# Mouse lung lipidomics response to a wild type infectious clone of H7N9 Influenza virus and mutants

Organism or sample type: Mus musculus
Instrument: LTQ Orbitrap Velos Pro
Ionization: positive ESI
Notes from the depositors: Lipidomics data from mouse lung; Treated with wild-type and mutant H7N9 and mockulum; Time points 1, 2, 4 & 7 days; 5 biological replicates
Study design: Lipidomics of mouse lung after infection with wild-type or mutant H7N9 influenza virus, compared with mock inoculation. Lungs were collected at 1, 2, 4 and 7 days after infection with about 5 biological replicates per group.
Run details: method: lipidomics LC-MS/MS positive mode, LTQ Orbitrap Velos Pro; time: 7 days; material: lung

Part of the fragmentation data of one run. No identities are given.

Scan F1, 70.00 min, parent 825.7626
	551.5641;999
	552.5781;891
	579.5701;564
	580.5839;530
	550.5668;519
	525.5479;468
	526.5350;308
	524.5466;306
	553.5995;266
	578.5967;257

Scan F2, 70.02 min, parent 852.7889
	552.5245;999
	578.5557;964
	551.4947;922
	579.5750;799
	580.5551;680
	553.5162;596
	577.5905;560
	835.8323;481
	581.6178;401
	550.4998;322

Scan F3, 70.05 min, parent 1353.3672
	429.0368;999
	355.0215;917
	430.0543;714
	431.0523;638
	356.0308;585
	357.0409;403
	340.8890;399
	503.0558;371
	342.0030;301
	281.0494;294

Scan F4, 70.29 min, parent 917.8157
	618.5422;999
	900.7816;683
	617.4635;580
	882.7784;410
	602.5538;323
	620.5490;249
	604.6495;212
	601.5643;171
	619.5116;136
	603.6202;114

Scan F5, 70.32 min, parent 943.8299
	925.9175;999
	601.6608;625
	604.4678;444
	616.6630;417
	898.8960;395
	661.6312;356
	602.6976;350
	618.5279;322
	927.0229;289
	896.9277;260

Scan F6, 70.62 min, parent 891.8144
	591.6375;999
	874.8914;928
	592.6226;779
	553.5603;644
	604.6105;509
	603.6139;494
	590.6263;436
	605.6084;398
	606.6381;369
	593.5909;362

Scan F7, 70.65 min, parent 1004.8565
	987.8889;999
	657.6239;137
	703.6127;134
	655.6143;132
	659.6265;107
	658.6431;94
	656.5879;94
	683.6691;89
	654.6002;88
	702.5975;85

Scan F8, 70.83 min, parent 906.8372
	606.5991;999
	906.8324;985
	605.6235;773
	607.5905;598
	889.8478;318
	604.5714;300
	625.6074;229
	649.6921;173
	621.5835;140
	601.5964;126

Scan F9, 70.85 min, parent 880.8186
	580.5837;999
	579.5781;827
	581.5620;606
	606.6052;535
	607.6003;376
	605.5967;346
	578.6006;305
	863.8650;293
	599.5986;225
	625.5995;149

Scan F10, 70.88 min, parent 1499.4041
	429.2721;999
	503.1374;537
	430.2247;423
	355.1000;404
	1370.2759;377
	355.9763;170
	503.8394;144
	899.6486;141
	1239.8251;137
	520.2265;76

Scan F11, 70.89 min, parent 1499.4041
	429.2237;999
	355.1031;619
	341.0610;255
	430.2052;227
	356.1727;147
	369.1801;137
	504.2703;96
	563.2510;95
	896.6091;82
	503.2320;78

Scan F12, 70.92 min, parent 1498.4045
	355.1128;999
	429.1484;836
	503.1873;501
	341.1414;369
	1498.3975;182
	369.1356;163
	577.3490;162
	1242.1959;113
	1382.4087;103
	725.2823;85

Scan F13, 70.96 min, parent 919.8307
	619.6437;999
	620.6498;947
	884.8647;469
	604.5604;440
	902.8737;433
	902.0474;177
	578.6381;153
	605.5339;127
	603.6823;112
	645.5648;111

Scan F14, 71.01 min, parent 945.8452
	927.9207;999
	928.8547;934
	618.6248;911
	604.6812;709
	617.6333;667
	578.6227;432
	689.6521;426
	663.6198;395
	646.7373;335
	688.6252;307

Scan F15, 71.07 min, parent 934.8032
	619.6064;999
	635.4865;693
	917.8914;648
	652.5874;512
	624.5730;393
	654.6266;389
	916.8832;360
	651.6998;343
	633.6975;309
	899.9131;267

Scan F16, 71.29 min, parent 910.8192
	893.9027;999
	563.6392;209
	589.6413;131
	561.6168;126
	611.6025;107
	637.6232;77
	625.5947;72
	613.6770;61
	627.5978;56
	651.5543;50

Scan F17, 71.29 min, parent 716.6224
	370.3689;999
	698.6023;742
	699.6909;650
	371.3681;540
	369.4198;351
	575.6628;308
	635.6506;118
	653.6547;90
	183.9011;79
	708.5736;79

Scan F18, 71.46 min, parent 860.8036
	843.8975;999
	587.6080;707
	563.5974;492
	561.6635;229
	843.1716;120
	575.7197;114
	589.6174;94
	603.6641;69
	825.8805;50
	601.5829;41

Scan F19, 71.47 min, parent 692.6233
	370.3232;999
	371.3722;719
	369.3412;519
	675.6037;413
	674.6387;113
	372.3335;34
	386.0504;25
	673.4733;22

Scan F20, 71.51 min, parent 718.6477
	369.4235;999
	700.6632;827
	184.0739;825
	577.6349;604
	701.7657;341
	682.7766;208
	655.3877;174
	658.6863;143
	325.3217;142
	642.6587;123

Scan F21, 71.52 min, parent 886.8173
	869.8916;999
	587.6127;386
	589.6335;349
	601.5999;169
	602.6874;108
	868.9381;101
	629.5907;93
	565.6411;88
	603.5995;87
	564.6058;69

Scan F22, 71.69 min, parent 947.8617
	648.7039;999
	931.0095;928
	620.6392;838
	930.0747;728
	912.9402;436
	604.6874;404
	647.6357;401
	619.7325;381
	649.6483;311
	632.6760;300

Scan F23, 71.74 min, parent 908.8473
	607.6091;999
	608.6418;923
	606.6342;798
	609.6211;592
	605.6661;477
	891.9248;249
	627.6041;220
	625.6454;180
	604.6757;148
	635.6825;67

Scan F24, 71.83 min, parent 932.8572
	915.9332;999
	633.6326;743
	632.7094;610
	631.6295;464
	605.6022;452
	604.6099;402
	630.6290;261
	603.6174;230
	635.6697;167
	634.6711;167

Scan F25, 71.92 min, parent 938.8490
	921.9740;999
	920.9932;218
	654.6475;117
	653.7534;107
	656.7577;94
	589.6592;82
	565.7981;68
	626.7656;66
	592.6409;59
	561.7035;58

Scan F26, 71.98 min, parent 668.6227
	370.3928;999
	371.4141;650
	369.3904;396
	651.6959;70
	650.6289;60
	372.3992;24

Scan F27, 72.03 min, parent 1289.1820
	1271.4204;999
	924.1831;255
	1253.3806;219
	530.2728;207
	1228.2114;206
	1272.2666;205
	555.5638;202
	1157.3478;198
	356.1532;145
	818.6816;140

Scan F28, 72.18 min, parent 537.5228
	520.0536;999
	281.2141;399
	504.1519;217
	263.3121;114
	521.2171;110
	225.2012;108
	282.0369;103
	297.2981;83
	169.0891;64
	239.2413;62

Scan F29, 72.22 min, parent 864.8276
	563.5822;999
	565.5463;617
	591.5787;593
	847.9004;522
	564.5545;457
	577.5725;360
	537.5770;353
	590.5971;350
	846.8807;127
	589.6471;92

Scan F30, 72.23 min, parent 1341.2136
	1324.2646;999
	1325.1948;221
	1279.4801;214
	1282.4176;203
	1177.3613;183
	1283.0441;176
	1086.8278;171
	701.7169;166
	1060.0691;158
	1264.6403;158

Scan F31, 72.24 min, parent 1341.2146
	1323.5667;999
	765.9847;662
	1297.4202;554
	854.8054;386
	1253.0885;368
	812.8513;341
	756.5607;279
	1046.8848;271
	1100.8734;261
	1245.3765;256

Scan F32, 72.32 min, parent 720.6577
	183.9903;999
	702.5890;607
	370.3315;576
	703.6652;492
	371.3620;380
	685.9337;170
	603.4818;143
	675.8251;128
	660.7345;126
	663.4972;87

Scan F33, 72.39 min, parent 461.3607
	289.0976;999
	303.1745;709
	141.0800;615
	155.0549;443
	307.1578;342
	99.1254;282
	321.1849;253
	443.4314;180
	149.0434;87
	302.3211;61

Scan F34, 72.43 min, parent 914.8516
	630.5508;999
	629.5314;840
	607.5583;733
	608.5615;689
	606.5488;540
	632.5696;492
	184.0738;474
	474.7491;441
	659.0009;410
	192.0169;377

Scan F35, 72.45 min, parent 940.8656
	924.0100;999
	922.9408;521
	655.6903;227
	658.6851;152
	684.6539;137
	656.6078;122
	657.6462;89
	628.8372;87
	629.7032;82
	630.8125;77

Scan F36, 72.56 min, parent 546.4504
	447.3439;999
	529.5126;420
	528.5207;194
	448.0620;59
	483.4125;57
	501.5031;56
	527.6587;55
	511.3687;48
	488.4778;39
	486.4057;35

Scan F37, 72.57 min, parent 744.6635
	184.0729;999
	603.5352;114
	615.6060;62
	437.3770;55
	277.9045;53
	644.5358;52
	631.3361;51
	511.2843;51
	183.1333;46
	310.1971;46

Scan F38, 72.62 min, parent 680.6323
	383.3755;999
	662.4962;979
	663.5084;420
	624.5187;286
	369.3939;213
	617.4996;113
	635.5888;82
	608.4911;69
	645.7162;55
	606.4854;51

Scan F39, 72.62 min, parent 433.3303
	289.0756;999
	275.1062;911
	141.0919;682
	127.0706;635
	320.8993;337
	85.0993;324
	293.1166;297
	307.1520;291
	322.8743;248
	148.9477;181

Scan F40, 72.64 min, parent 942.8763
	924.9348;999
	602.6302;446
	686.6766;398
	925.8220;366
	658.6540;246
	603.5697;220
	643.6805;197
	601.5948;175
	630.6853;131
	657.7900;122

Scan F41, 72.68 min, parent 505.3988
	487.4305;999
	460.3724;182
	447.3047;173
	488.3194;150
	417.1638;99
	282.9929;97
	445.4768;93
	486.4492;93
	469.3732;90
	280.9981;89

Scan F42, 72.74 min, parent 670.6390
	370.3534;999
	652.6160;687
	371.3385;573
	369.3548;563
	653.5031;496
	589.5602;213
	607.4500;189
	415.2436;161
	367.1710;136
	612.4474;122

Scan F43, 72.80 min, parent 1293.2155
	1275.4309;999
	1276.1597;217
	1042.0659;179
	1258.3016;119
	1257.3640;113
	1026.0912;105
	963.0619;104
	1222.3802;89
	1235.0759;88
	946.8408;85

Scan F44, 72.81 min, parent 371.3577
	244.1871;999
	328.9612;746
	245.1660;743
	259.1751;693
	260.2000;666
	289.2435;589
	288.2098;562
	274.2079;550
	204.1405;532
	261.1870;517

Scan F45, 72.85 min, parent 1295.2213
	1277.4026;999
	1042.9420;688
	1232.5463;381
	1261.5211;375
	1263.3644;325
	1251.5870;254
	1099.0612;218
	1231.4509;193
	962.7803;192
	1236.2872;180

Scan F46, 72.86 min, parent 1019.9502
	369.3516;999
	651.7137;472
	737.8223;375
	649.7262;246
	689.7012;216
	731.7848;184
	697.7511;172
	663.7409;137
	743.8593;134
	1002.0768;127

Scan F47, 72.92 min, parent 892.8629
	591.5900;999
	593.5901;593
	619.6608;516
	875.9224;443
	610.6497;428
	612.7224;376
	565.5604;360
	577.5237;358
	605.6416;327
	874.7942;303

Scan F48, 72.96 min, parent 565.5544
	547.5380;999
	548.5718;375
	281.1994;331
	371.0838;210
	325.3290;185
	169.1495;183
	291.3131;158
	505.4428;141
	519.5997;136
	239.2649;136

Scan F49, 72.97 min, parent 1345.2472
	1328.5366;999
	1327.7671;672
	1286.0308;274
	1302.4379;248
	1329.4165;240
	1304.5834;234
	1258.5178;196
	1284.4974;153
	1297.5214;143
	1310.6014;135

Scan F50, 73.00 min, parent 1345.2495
	1327.4077;999
	1328.4977;747
	1326.4487;571
	1141.0950;378
	1309.7032;336
	1299.5253;324
	977.8690;294
	1139.7917;274
	1209.7244;209
	1129.3018;190

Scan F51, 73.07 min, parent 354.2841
	103.0764;999
	175.0550;640
	337.2521;292

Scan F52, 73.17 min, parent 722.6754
	705.4938;999
	704.6056;775
	662.5347;240
	659.5168;215
	663.5930;192
	370.4406;182
	677.6260;156
	687.6960;111
	369.3600;109
	371.3580;104

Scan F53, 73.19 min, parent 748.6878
	183.9924;999
	364.2732;787
	731.7306;745
	730.6169;677
	370.3762;485
	371.3555;428
	369.3423;324
	385.3681;270
	607.6752;171
	649.5381;158

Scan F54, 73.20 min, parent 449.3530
	291.1671;999
	290.1978;933
	141.1054;796
	431.4309;589
	142.1001;589
	289.0961;462
	309.1776;394
	308.2231;312
	85.1110;238
	143.0865;176

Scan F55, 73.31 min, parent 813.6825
	183.9555;999
	795.7712;406
	628.6542;110
	795.0303;83
	796.6146;38
	755.7150;26
	753.6521;23

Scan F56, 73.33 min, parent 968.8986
	951.0850;999
	951.9302;397
	623.6499;259
	908.7474;141
	950.3102;95
	923.6030;69
	927.1206;61
	933.0632;58
	686.6019;57
	685.5963;57

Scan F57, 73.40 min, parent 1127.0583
	1110.1206;999
	1109.3241;526
	1108.1991;229
	1027.9967;94
	1092.0624;82
	1064.1556;75
	409.4850;61
	273.2782;61
	551.5881;60
	347.2008;57

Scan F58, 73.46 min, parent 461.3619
	289.0840;999
	303.1481;862
	141.0542;707
	155.1028;546
	99.1124;366
	307.1464;359
	321.1595;315
	85.0869;257
	443.4214;192
	148.9567;85

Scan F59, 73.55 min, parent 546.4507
	447.3596;999
	529.4530;321
	528.6176;249
	483.3985;49
	486.4236;43
	527.7665;30
	511.4756;26
	209.2593;25
	501.4020;23
	510.5530;23

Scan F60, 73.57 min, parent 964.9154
	665.7004;999
	578.5667;893
	691.7084;879
	664.6956;725
	579.5454;656
	690.7153;603
	663.6673;446
	947.9418;342
	577.5319;297
	607.6315;220
